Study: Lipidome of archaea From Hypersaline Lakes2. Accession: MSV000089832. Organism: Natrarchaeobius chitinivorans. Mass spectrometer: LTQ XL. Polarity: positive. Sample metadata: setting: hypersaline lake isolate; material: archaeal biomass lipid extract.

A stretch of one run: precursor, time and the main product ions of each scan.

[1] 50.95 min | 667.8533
WEAK, <15% at m/z 177.2012 / 221.2518 / 229.7586 / 273.7909 / 341.6799 / 357.2541 / 363.9969 / 386.2041 / 407.9240 / 548.0185 / 615.2242 / 637.7665 / 649.3693 / 650.3572 / 658.0123 / 660.1458.
MEDIUM, 15-50% at m/z 547.0405.
STRONG, >50% at m/z 659.1656.

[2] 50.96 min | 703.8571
WEAK, <15% at m/z 177.0916 / 221.1411 / 251.7989 / 273.7241 / 317.8773 / 341.3049 / 356.1051 / 399.8932 / 570.1033 / 651.3324 / 652.5716 / 673.0313 / 685.7752 / 694.2838 / 696.3115 / 701.6131.
MEDIUM, 15-50% at m/z 569.1515.
STRONG, >50% at m/z 695.2117.

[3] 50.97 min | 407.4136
MEDIUM, 15-50% at m/z 361.3270.
STRONG, >50% at m/z 360.3184.

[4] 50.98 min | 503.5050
WEAK, <15% at m/z 175.1712 / 239.1906 / 283.3235 / 327.3029 / 398.3251 / 416.4353 / 460.4864.
MEDIUM, 15-50% at m/z 221.1235 / 265.2058 / 309.2529 / 353.3200 / 371.3543 / 397.2791 / 485.4063.
STRONG, >50% at m/z 133.1385 / 177.1338 / 415.3648 / 459.4409.

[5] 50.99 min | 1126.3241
WEAK, <15% at m/z 629.6667 / 942.7969 / 1051.7678 / 1054.1533 / 1054.8392 / 1104.1090 / 1107.1323 / 1115.4664.
MEDIUM, 15-50% at m/z 741.7293 / 840.6740 / 1101.0574 / 1108.2075.
STRONG, >50% at m/z 941.6785 / 1037.1134 / 1037.9377 / 1072.7668 / 1073.4343 / 1108.9905.

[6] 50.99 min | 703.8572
WEAK, <15% at m/z 251.7811 / 295.7558 / 341.3846 / 355.9868 / 378.0374 / 399.9316 / 421.9089 / 570.1600 / 650.8771 / 651.8380 / 673.0665 / 673.7234 / 685.6310 / 686.7431 / 694.2321 / 696.2561.
MEDIUM, 15-50% at m/z 569.0682.
STRONG, >50% at m/z 695.2708.

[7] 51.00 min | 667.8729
WEAK, <15% at m/z 221.2317 / 229.8373 / 295.7544 / 339.7961 / 357.4066 / 363.7915 / 386.0070 / 407.7665 / 637.2874.
MEDIUM, 15-50% at m/z 342.0008 / 546.8928 / 547.6429 / 615.1805 / 649.1483 / 650.2350 / 657.2502.
STRONG, >50% at m/z 658.8592 / 659.7369.

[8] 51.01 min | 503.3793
WEAK, <15% at m/z 175.1248 / 219.2123 / 223.2274 / 267.1826 / 283.3046 / 327.3754 / 416.2769 / 460.4250.
MEDIUM, 15-50% at m/z 221.1330 / 265.1822 / 309.2078 / 353.3132 / 371.3268 / 397.2097 / 485.3255.
STRONG, >50% at m/z 177.1847 / 415.3201 / 459.3774.

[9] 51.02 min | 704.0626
WEAK, <15% at m/z 221.2239 / 251.8363 / 265.1816 / 341.3849 / 377.8093 / 385.3170 / 400.0204 / 421.9575 / 651.7748 / 672.8859 / 673.6262 / 686.4578 / 694.1467.
MEDIUM, 15-50% at m/z 356.0573 / 568.9651 / 569.7110 / 695.7484.
STRONG, >50% at m/z 695.0930.

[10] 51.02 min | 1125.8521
WEAK, <15% at m/z 515.3651 / 840.5137 / 941.8083 / 942.7245 / 968.9323 / 1041.0958 / 1054.8771 / 1107.5433 / 1108.9524 / 1110.1903 / 1113.0659 / 1116.7644 / 1122.8326.
MEDIUM, 15-50% at m/z 741.4891 / 1108.1864 / 1123.5948.
STRONG, >50% at m/z 1037.4738 / 1072.9055.

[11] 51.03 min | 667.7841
WEAK, <15% at m/z 177.2211 / 221.1492 / 251.7994 / 273.7743 / 295.6781 / 313.2589 / 341.7353 / 363.9074 / 386.0697 / 547.9620 / 637.3220 / 649.7036 / 650.6511 / 657.8213 / 660.0114.
MEDIUM, 15-50% at m/z 547.1110 / 615.3068.
STRONG, >50% at m/z 659.1277.

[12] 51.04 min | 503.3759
WEAK, <15% at m/z 131.1139 / 175.0705 / 283.3095 / 327.2719 / 371.3220 / 416.3504 / 441.2418 / 460.3723.
MEDIUM, 15-50% at m/z 221.1142 / 265.1716 / 309.2490 / 353.2379 / 397.2615 / 485.3402.
STRONG, >50% at m/z 133.1357 / 177.2087 / 415.3228 / 459.4033.

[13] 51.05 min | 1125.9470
WEAK, <15% at m/z 407.6794 / 515.4788 / 711.5536 / 740.4540 / 741.7009 / 742.7039 / 840.6408 / 841.8184 / 942.4920 / 1043.8127 / 1065.6833 / 1107.0692 / 1119.4482.
MEDIUM, 15-50% at m/z 941.5542 / 1108.1776 / 1108.9630.
STRONG, >50% at m/z 1037.3411 / 1073.1504.

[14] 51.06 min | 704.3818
WEAK, <15% at m/z 177.1399 / 221.1914 / 251.8343 / 265.2252 / 273.9078 / 341.2236 / 355.7638 / 378.0203 / 385.2505 / 400.1286 / 570.3064 / 650.8728 / 673.3109 / 686.4716.
MEDIUM, 15-50% at m/z 569.1615 / 694.1786.
STRONG, >50% at m/z 695.0063 / 695.6979.

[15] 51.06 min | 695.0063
WEAK, <15% at m/z 333.8690 / 341.3991 / 353.2962 / 399.8564 / 444.2908 / 560.9946 / 679.2658.
MEDIUM, 15-50% at m/z 177.1335 / 229.7839 / 273.8360 / 295.8927 / 355.8951 / 377.8010 / 385.0881 / 651.0447 / 673.0403 / 673.6652.
STRONG, >50% at m/z 569.2345.

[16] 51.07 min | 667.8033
WEAK, <15% at m/z 177.1479 / 221.2159 / 273.8008 / 309.1956 / 364.0537 / 385.7326 / 648.4781 / 651.3501.
MEDIUM, 15-50% at m/z 251.7314 / 341.9377 / 546.9697 / 547.6021 / 615.2566 / 649.3751 / 650.3470 / 657.2236.
STRONG, >50% at m/z 658.8589 / 659.6213.

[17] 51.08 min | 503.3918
WEAK, <15% at m/z 175.0665 / 219.1979 / 283.2865 / 327.2951 / 416.3634 / 441.3945 / 460.3442.
MEDIUM, 15-50% at m/z 221.0944 / 265.2553 / 309.2561 / 353.1688 / 371.2880 / 397.2337 / 485.3646.
STRONG, >50% at m/z 133.1482 / 177.2058 / 415.3581 / 459.3883.

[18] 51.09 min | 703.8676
WEAK, <15% at m/z 177.1862 / 221.2288 / 273.7011 / 341.3101 / 377.8498 / 385.3500 / 399.8055 / 421.9499 / 560.1862 / 651.3107 / 673.2310 / 685.6187 / 686.6743.
MEDIUM, 15-50% at m/z 356.0020 / 568.8980 / 569.6073 / 694.2353.
STRONG, >50% at m/z 695.3006.

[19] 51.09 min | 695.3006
WEAK, <15% at m/z 295.7272 / 344.2497 / 385.3813 / 546.9526 / 560.2939 / 652.3579.
MEDIUM, 15-50% at m/z 177.2207 / 221.1908 / 251.9305 / 273.8159 / 333.8963 / 356.0436 / 377.8297 / 399.7924 / 650.9705 / 673.3566 / 679.5507.
STRONG, >50% at m/z 569.0254.

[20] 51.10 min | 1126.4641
WEAK, <15% at m/z 628.5974 / 840.6511 / 942.5877 / 965.9363 / 1056.1152 / 1068.1201 / 1106.0605 / 1106.9751 / 1109.6711 / 1110.7979.
MEDIUM, 15-50% at m/z 741.5359 / 941.5071 / 1038.0222 / 1108.6433.
STRONG, >50% at m/z 1037.1544 / 1072.7129 / 1073.3342.

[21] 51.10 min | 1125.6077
WEAK, <15% at m/z 1025.0540 / 1028.4688 / 1038.0225 / 1054.7606 / 1074.2378 / 1081.9841 / 1095.1218 / 1096.5549.
MEDIUM, 15-50% at m/z 941.7210 / 1036.6829 / 1037.3806 / 1053.0453 / 1090.1445 / 1094.1592 / 1107.8108 / 1108.7784 / 1120.2827.
STRONG, >50% at m/z 1073.0448.

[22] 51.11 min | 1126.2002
WEAK, <15% at m/z 373.3549 / 912.1995 / 942.7635 / 1054.4534 / 1086.4329 / 1102.5746 / 1105.3306 / 1109.8800 / 1124.2808.
MEDIUM, 15-50% at m/z 741.4671 / 840.6946 / 941.6468 / 1108.1355 / 1108.8546.
STRONG, >50% at m/z 1037.1909 / 1037.8586 / 1072.6733 / 1073.4210.

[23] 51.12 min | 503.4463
WEAK, <15% at m/z 175.1698 / 239.1871 / 283.2907 / 327.3662 / 416.3065 / 441.3258 / 460.4184.
MEDIUM, 15-50% at m/z 221.1499 / 265.1391 / 309.2509 / 353.2387 / 371.3112 / 397.1817 / 415.3640 / 485.3753.
STRONG, >50% at m/z 133.1118 / 177.1612 / 459.3816.

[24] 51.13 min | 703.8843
WEAK, <15% at m/z 177.1165 / 221.2585 / 251.8045 / 265.1653 / 353.2488 / 355.9927 / 377.8385 / 385.2888 / 399.7581 / 421.9603 / 651.5235 / 673.2264 / 686.4598 / 696.3416.
MEDIUM, 15-50% at m/z 568.9731 / 569.6877 / 694.0793.
STRONG, >50% at m/z 695.1970.

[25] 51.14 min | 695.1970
WEAK, <15% at m/z 377.8548 / 385.1283 / 400.0208 / 525.1172 / 605.4792 / 651.9041 / 672.0338.
MEDIUM, 15-50% at m/z 273.7619 / 295.7422 / 309.1229 / 333.8974 / 341.3549 / 355.9595 / 560.5518 / 650.7998 / 673.2025 / 679.5892.
STRONG, >50% at m/z 569.0383.

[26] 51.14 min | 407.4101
WEAK, <15% at m/z 362.4471.
MEDIUM, 15-50% at m/z 361.4465.
STRONG, >50% at m/z 360.3956.

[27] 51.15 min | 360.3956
MEDIUM, 15-50% at m/z 299.9307.
STRONG, >50% at m/z 295.0267 / 343.1029.

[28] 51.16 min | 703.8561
WEAK, <15% at m/z 221.2104 / 251.8690 / 265.1134 / 295.7618 / 309.1895 / 341.4101 / 355.7780 / 377.9732 / 385.3524 / 399.9233 / 651.2563 / 652.2887 / 673.7369 / 686.7073 / 696.1921.
MEDIUM, 15-50% at m/z 569.1611 / 694.1508.
STRONG, >50% at m/z 695.1434.

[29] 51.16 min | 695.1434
MEDIUM, 15-50% at m/z 199.2363 / 221.2526 / 229.7488 / 251.8536 / 265.1606 / 333.6929 / 341.2964 / 377.9737 / 385.3598 / 560.3085 / 629.1874 / 650.4918 / 651.1170 / 679.6064.
STRONG, >50% at m/z 355.9238 / 568.9453 / 569.6245 / 673.0084.

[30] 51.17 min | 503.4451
WEAK, <15% at m/z 131.1724 / 175.2104 / 267.2303 / 283.2762 / 327.2691 / 371.3309 / 416.4613 / 460.4056.
MEDIUM, 15-50% at m/z 221.1957 / 265.1873 / 309.1840 / 353.1311 / 397.3060 / 415.3664 / 459.3824 / 485.3346.
STRONG, >50% at m/z 133.1624 / 177.1379.

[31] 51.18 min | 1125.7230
WEAK, <15% at m/z 380.4480 / 630.4727 / 741.4178 / 911.8084 / 965.6695 / 1054.6742 / 1099.1982 / 1105.9838 / 1106.8578 / 1123.1569.
MEDIUM, 15-50% at m/z 1079.6873 / 1124.0822.
STRONG, >50% at m/z 941.7672 / 1037.2549 / 1072.7822 / 1073.4039 / 1107.9473 / 1108.8247.

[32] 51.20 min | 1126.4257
WEAK, <15% at m/z 741.4379 / 742.4348 / 840.4579 / 841.6643 / 942.6477 / 1054.7091 / 1073.9292 / 1107.9666 / 1124.0961.
MEDIUM, 15-50% at m/z 941.6418 / 1037.0266 / 1037.8387 / 1108.7537.
STRONG, >50% at m/z 1073.0461.

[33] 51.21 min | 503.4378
WEAK, <15% at m/z 175.1432 / 219.2546 / 239.1217 / 283.3463 / 416.3905 / 441.3969 / 460.4586.
MEDIUM, 15-50% at m/z 221.0986 / 265.2076 / 309.2318 / 353.2385 / 371.3102 / 397.3509 / 459.4189 / 485.3213.
STRONG, >50% at m/z 133.0884 / 177.0824 / 415.3961.

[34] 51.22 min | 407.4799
STRONG, >50% at m/z 360.4073.

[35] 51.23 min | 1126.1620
WEAK, <15% at m/z 741.5967 / 840.5090 / 942.6458 / 1038.4397 / 1053.5398 / 1054.4045 / 1055.1965 / 1091.5850 / 1109.8010 / 1123.7495.
MEDIUM, 15-50% at m/z 941.7222 / 1036.6935 / 1108.5809.
STRONG, >50% at m/z 1037.5208 / 1073.0096.

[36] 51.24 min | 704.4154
WEAK, <15% at m/z 177.1421 / 221.2555 / 251.9427 / 265.1845 / 296.0153 / 341.3917 / 356.0295 / 399.7258 / 422.0677 / 641.8935 / 651.3915 / 672.9431 / 685.7554 / 687.1729.
MEDIUM, 15-50% at m/z 569.1193 / 696.2004.
STRONG, >50% at m/z 694.2249 / 695.2200.

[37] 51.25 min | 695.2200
MEDIUM, 15-50% at m/z 177.1810 / 221.2270 / 229.8495 / 265.3078 / 273.9342 / 295.9043 / 309.2392 / 353.3092 / 355.9926 / 377.7691 / 398.8397 / 400.0014 / 649.9972 / 650.9908 / 673.0362 / 673.7699 / 679.4194.
STRONG, >50% at m/z 569.1656.

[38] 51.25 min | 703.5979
WEAK, <15% at m/z 177.1937 / 341.3020 / 355.8067 / 378.0369 / 385.3634 / 399.6502 / 651.6701 / 673.3038 / 686.6838.
MEDIUM, 15-50% at m/z 221.1988 / 229.8596 / 273.8557 / 650.9393 / 685.6253 / 695.7444.
STRONG, >50% at m/z 569.1650 / 694.2639 / 695.0970.

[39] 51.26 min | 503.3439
WEAK, <15% at m/z 134.1727 / 175.1905 / 178.1759 / 239.1853 / 283.1917 / 327.3269 / 371.3676 / 416.3889 / 460.4737.
MEDIUM, 15-50% at m/z 265.2009 / 309.2659 / 353.2199 / 397.3329 / 485.2848.
STRONG, >50% at m/z 133.0503 / 177.0818 / 415.4015 / 459.3162.

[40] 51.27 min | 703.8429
WEAK, <15% at m/z 177.1310 / 221.2174 / 229.7548 / 265.2425 / 273.8154 / 309.2076 / 356.0088 / 377.9471 / 399.8045 / 421.8861 / 560.2388 / 650.8865 / 651.8544 / 673.2656 / 685.9088.
STRONG, >50% at m/z 569.1401 / 694.2772 / 695.2922.

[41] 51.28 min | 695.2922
WEAK, <15% at m/z 283.3346 / 309.3641 / 339.3622 / 341.3626 / 361.6533 / 399.7928 / 516.2592 / 561.3508 / 651.7311 / 679.4901.
MEDIUM, 15-50% at m/z 221.1144 / 251.7205 / 385.2256 / 421.7869 / 650.8006 / 652.5403 / 672.1721.
STRONG, >50% at m/z 569.0521.

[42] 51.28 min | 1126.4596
WEAK, <15% at m/z 741.5702 / 840.6966 / 941.6328 / 942.4481 / 1054.7051 / 1073.9984 / 1109.0089 / 1110.0337.
MEDIUM, 15-50% at m/z 1037.1528 / 1037.8655 / 1108.2169.
STRONG, >50% at m/z 1073.0459.

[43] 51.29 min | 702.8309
MEDIUM, 15-50% at m/z 199.2188 / 221.1365 / 265.2115 / 273.8681 / 317.6544 / 353.1939 / 355.7719 / 377.0429 / 377.9940 / 399.9211 / 569.5912 / 650.1450 / 651.3104 / 673.1608 / 686.6007.
STRONG, >50% at m/z 568.9380 / 694.0040 / 694.8568.

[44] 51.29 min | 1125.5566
WEAK, <15% at m/z 910.8958 / 960.5994 / 1009.5830 / 1063.5334 / 1067.4990 / 1097.3838 / 1103.5692 / 1106.9286 / 1122.7677.
MEDIUM, 15-50% at m/z 840.5143 / 904.1354 / 1036.5813 / 1037.6003 / 1105.5525 / 1107.9321 / 1108.8380 / 1123.4148.
STRONG, >50% at m/z 1072.8503.

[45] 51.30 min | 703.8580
WEAK, <15% at m/z 177.1454 / 221.2105 / 273.7930 / 295.7512 / 309.2498 / 355.8917 / 377.7851 / 385.2931 / 399.8414 / 570.1413 / 650.8759 / 651.7288 / 672.2426 / 686.7762.
MEDIUM, 15-50% at m/z 695.8653.
STRONG, >50% at m/z 569.2238 / 694.0369 / 694.9777.

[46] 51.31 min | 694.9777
WEAK, <15% at m/z 177.1868 / 221.2759 / 229.7455 / 251.9468 / 265.2184 / 283.2132 / 295.8079 / 309.3549 / 377.9474 / 398.9053 / 570.1445 / 650.2407 / 672.9576 / 673.9487 / 679.6479.
MEDIUM, 15-50% at m/z 560.4368 / 651.3669.
STRONG, >50% at m/z 569.1365.

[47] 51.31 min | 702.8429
WEAK, <15% at m/z 265.1331 / 377.1057 / 650.1914 / 683.6501.
MEDIUM, 15-50% at m/z 177.1583 / 221.1586 / 229.8534 / 251.7648 / 273.8102 / 355.7397 / 378.0581 / 651.2999 / 672.3406 / 673.2374 / 686.2934 / 695.0319.
STRONG, >50% at m/z 569.1828 / 694.2194.

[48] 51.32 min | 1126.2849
WEAK, <15% at m/z 942.7499 / 1009.6596 / 1038.3601 / 1054.7042 / 1073.8375 / 1109.8379 / 1124.1304.
MEDIUM, 15-50% at m/z 741.6965 / 840.6335 / 941.7321.
STRONG, >50% at m/z 1037.4352 / 1073.0205 / 1108.4753.

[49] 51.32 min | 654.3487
WEAK, <15% at m/z 221.2098 / 273.7927 / 295.7363 / 305.8727 / 327.8995 / 329.3254 / 349.9978 / 373.3598 / 538.6801 / 547.6813 / 601.0939 / 623.2735 / 635.3681 / 636.4631 / 637.3651.
MEDIUM, 15-50% at m/z 546.8919.
STRONG, >50% at m/z 644.9642 / 645.6946.

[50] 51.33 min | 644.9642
WEAK, <15% at m/z 349.9773 / 438.0142 / 547.9396 / 601.7971.
MEDIUM, 15-50% at m/z 199.2067 / 207.8195 / 221.2551 / 265.2568 / 295.7775 / 305.8449 / 328.2251 / 329.3699 / 393.9625 / 592.8837 / 601.1279 / 623.3842.
STRONG, >50% at m/z 251.7446 / 547.0894.

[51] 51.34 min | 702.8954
WEAK, <15% at m/z 229.7484 / 265.2880 / 273.7264 / 295.8932 / 309.2978 / 355.7981 / 385.3555 / 399.0705 / 570.0864 / 651.2072.
MEDIUM, 15-50% at m/z 177.2268 / 221.2275 / 377.9542 / 650.3522 / 672.9160 / 695.1702.
STRONG, >50% at m/z 569.1403 / 694.2194.

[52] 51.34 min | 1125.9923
WEAK, <15% at m/z 628.5905 / 840.4960 / 912.6643 / 942.7917 / 1053.7748 / 1084.6001 / 1089.8738 / 1098.9727 / 1106.5623 / 1124.4199.
MEDIUM, 15-50% at m/z 741.4778 / 941.5476 / 1036.6713 / 1054.7501 / 1073.4962.
STRONG, >50% at m/z 1037.5031 / 1072.7872 / 1108.7460.

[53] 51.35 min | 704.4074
WEAK, <15% at m/z 221.1291 / 251.7771 / 265.1059 / 273.8940 / 309.3403 / 355.6868 / 377.9848 / 398.7321 / 570.1155 / 650.1481 / 672.2903 / 673.4033 / 685.2945 / 686.4575.
MEDIUM, 15-50% at m/z 569.1359 / 695.8195.
STRONG, >50% at m/z 693.9727 / 694.8423.

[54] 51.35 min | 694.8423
WEAK, <15% at m/z 207.8658 / 230.0137 / 353.2835 / 355.1133 / 376.8179 / 383.4060 / 398.7659 / 405.9108 / 569.9605 / 650.0464 / 673.2432.
MEDIUM, 15-50% at m/z 177.1602 / 221.1160 / 251.7199 / 273.7823 / 650.9116 / 672.2029.
STRONG, >50% at m/z 569.0647.

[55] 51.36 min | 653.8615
WEAK, <15% at m/z 177.2001 / 221.2187 / 251.8805 / 306.0024 / 317.8370 / 327.6995 / 329.3210 / 349.9718 / 373.3765 / 548.1146 / 591.9359 / 601.1516 / 623.7591 / 635.6877 / 637.3717.
MEDIUM, 15-50% at m/z 547.1890 / 645.7285.
STRONG, >50% at m/z 645.0456.

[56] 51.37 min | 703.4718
WEAK, <15% at m/z 177.1577 / 221.2108 / 229.8270 / 251.8143 / 265.1689 / 273.7678 / 309.1836 / 354.7076 / 377.7012 / 560.6371 / 650.2476 / 651.1270 / 672.8255 / 685.7204 / 686.6844.
MEDIUM, 15-50% at m/z 569.1310 / 695.1973.
STRONG, >50% at m/z 694.2158.

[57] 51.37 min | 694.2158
WEAK, <15% at m/z 628.0893 / 651.2675.
MEDIUM, 15-50% at m/z 229.7775 / 265.1864 / 295.7443 / 309.3798 / 317.8701 / 354.7193 / 355.6761 / 376.9955 / 383.3784 / 421.2833 / 506.5080 / 650.1035 / 671.9880 / 679.4980.
STRONG, >50% at m/z 568.8235 / 569.5803.

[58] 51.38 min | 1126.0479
WEAK, <15% at m/z 515.4619 / 840.6835 / 942.5732 / 965.5989 / 981.4107 / 1054.7776 / 1056.4044 / 1095.6794 / 1109.6875 / 1115.6354.
MEDIUM, 15-50% at m/z 741.5899 / 941.7404 / 1037.7628 / 1108.6479 / 1117.5442.
STRONG, >50% at m/z 1037.0669 / 1072.7467 / 1073.4626.

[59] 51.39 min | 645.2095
WEAK, <15% at m/z 177.1073 / 329.2823 / 339.6958 / 353.3566 / 371.7396 / 415.6780 / 548.0052 / 634.5289.
MEDIUM, 15-50% at m/z 229.7985 / 273.7939 / 295.8660 / 306.0337 / 327.7935 / 350.0030 / 393.8595 / 600.9572 / 623.1801.
STRONG, >50% at m/z 546.9648.

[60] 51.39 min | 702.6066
WEAK, <15% at m/z 177.1937 / 265.1810 / 354.8610 / 376.8723 / 377.7373 / 398.9235 / 651.3702 / 685.4929.
MEDIUM, 15-50% at m/z 221.1839 / 251.8559 / 273.7898 / 295.7530 / 309.2810 / 383.3887 / 650.3391 / 694.9089.
STRONG, >50% at m/z 569.0814 / 694.0229.

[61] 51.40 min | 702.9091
WEAK, <15% at m/z 177.2114 / 221.1693 / 265.2010 / 355.1799 / 376.8717 / 383.3012 / 560.3594 / 650.3466 / 651.1887 / 672.2190 / 672.9725 / 684.7355.
MEDIUM, 15-50% at m/z 251.8567 / 295.7301 / 569.6151.
STRONG, >50% at m/z 568.9299 / 693.9850 / 694.7527.

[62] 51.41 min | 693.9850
MEDIUM, 15-50% at m/z 177.1952 / 265.1664 / 285.2799 / 295.6859 / 326.3565 / 354.3207 / 355.1060 / 376.9407 / 398.7907 / 471.4267 / 509.4757 / 562.5598 / 569.6018 / 584.4890 / 649.9904 / 682.5591.
STRONG, >50% at m/z 568.8948 / 672.3892.

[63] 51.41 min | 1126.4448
WEAK, <15% at m/z 741.5624 / 840.7271 / 942.5683 / 965.6852 / 1054.7048 / 1066.6663 / 1074.1046 / 1083.3877 / 1091.1985 / 1107.2502.
MEDIUM, 15-50% at m/z 941.6619 / 1037.2825 / 1037.9692 / 1108.6006.
STRONG, >50% at m/z 1073.1276.

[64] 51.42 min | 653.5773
WEAK, <15% at m/z 177.1562 / 221.1933 / 229.8460 / 251.8155 / 327.7278 / 329.3618 / 349.8631 / 373.3252 / 394.0549 / 600.9113 / 601.8139 / 623.1658 / 635.7477 / 636.6286.
MEDIUM, 15-50% at m/z 546.9190 / 547.6964 / 645.6972.
STRONG, >50% at m/z 644.9897.

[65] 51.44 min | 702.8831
WEAK, <15% at m/z 177.0885 / 229.7376 / 265.1689 / 309.3367 / 317.7864 / 339.2534 / 398.7625 / 420.9576 / 651.2551.
MEDIUM, 15-50% at m/z 221.2011 / 251.7475 / 377.0455 / 569.6437 / 650.1793 / 672.2334.
STRONG, >50% at m/z 568.8710 / 694.0204 / 694.8330.

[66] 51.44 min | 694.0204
MEDIUM, 15-50% at m/z 177.1656 / 251.7366 / 265.2666 / 309.2257 / 317.7870 / 353.0598 / 355.1023 / 376.7926 / 383.3532 / 420.8921 / 506.3748 / 515.8666 / 559.4684 / 628.0729 / 672.0351.
STRONG, >50% at m/z 568.7770 / 569.5072 / 650.1589.

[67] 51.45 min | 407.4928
STRONG, >50% at m/z 360.4282.

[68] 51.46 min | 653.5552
WEAK, <15% at m/z 177.1971 / 221.1317 / 273.8557 / 295.7032 / 329.1895 / 349.7910 / 371.7123 / 373.3295 / 393.8776 / 601.1349 / 623.2534 / 636.3638.
MEDIUM, 15-50% at m/z 327.9371 / 546.9033 / 547.7083 / 635.3870 / 645.6833.
STRONG, >50% at m/z 644.9825.

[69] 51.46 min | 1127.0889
WEAK, <15% at m/z 628.5535 / 741.7885 / 840.7304 / 841.6382 / 942.8405 / 981.1033 / 1036.7980 / 1054.6870 / 1074.4558 / 1109.6676 / 1125.0879.
MEDIUM, 15-50% at m/z 941.6815 / 1038.2976 / 1072.7339 / 1107.8879 / 1108.7205.
STRONG, >50% at m/z 1037.4707 / 1073.4131.

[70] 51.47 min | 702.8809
WEAK, <15% at m/z 221.1160 / 229.7559 / 251.8055 / 265.1064 / 273.9007 / 339.1873 / 355.0183 / 383.4696 / 399.1488 / 570.0220 / 673.2203 / 683.2538.
MEDIUM, 15-50% at m/z 376.8765 / 650.2558 / 672.2198 / 694.7846.
STRONG, >50% at m/z 569.1772 / 693.9852.

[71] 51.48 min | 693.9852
MEDIUM, 15-50% at m/z 221.2403 / 229.7863 / 251.7867 / 265.2872 / 273.7646 / 309.2520 / 339.3215 / 354.9894 / 376.8481 / 398.9620 / 442.8662 / 508.1860 / 525.1126 / 560.4828 / 569.6152 / 650.3102 / 672.1373.
STRONG, >50% at m/z 568.8449.

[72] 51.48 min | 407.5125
MEDIUM, 15-50% at m/z 361.3868.
STRONG, >50% at m/z 360.3480.

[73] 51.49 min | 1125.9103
WEAK, <15% at m/z 840.7305 / 1011.4244 / 1054.9578 / 1095.0361 / 1110.5352 / 1123.2871.
MEDIUM, 15-50% at m/z 741.4224 / 941.7147 / 1037.9509 / 1052.7170 / 1074.0151 / 1106.1885 / 1107.0974 / 1108.3264 / 1108.9991 / 1124.1038.
STRONG, >50% at m/z 1037.2148 / 1072.9707.

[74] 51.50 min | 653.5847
WEAK, <15% at m/z 177.1492 / 221.1835 / 229.7777 / 251.7987 / 327.7447 / 329.3229 / 349.7452 / 371.9708 / 373.2518 / 548.0177 / 600.9966 / 622.9050 / 623.7508 / 635.5342 / 637.2110 / 646.1098.
MEDIUM, 15-50% at m/z 547.1354.
STRONG, >50% at m/z 645.1468.
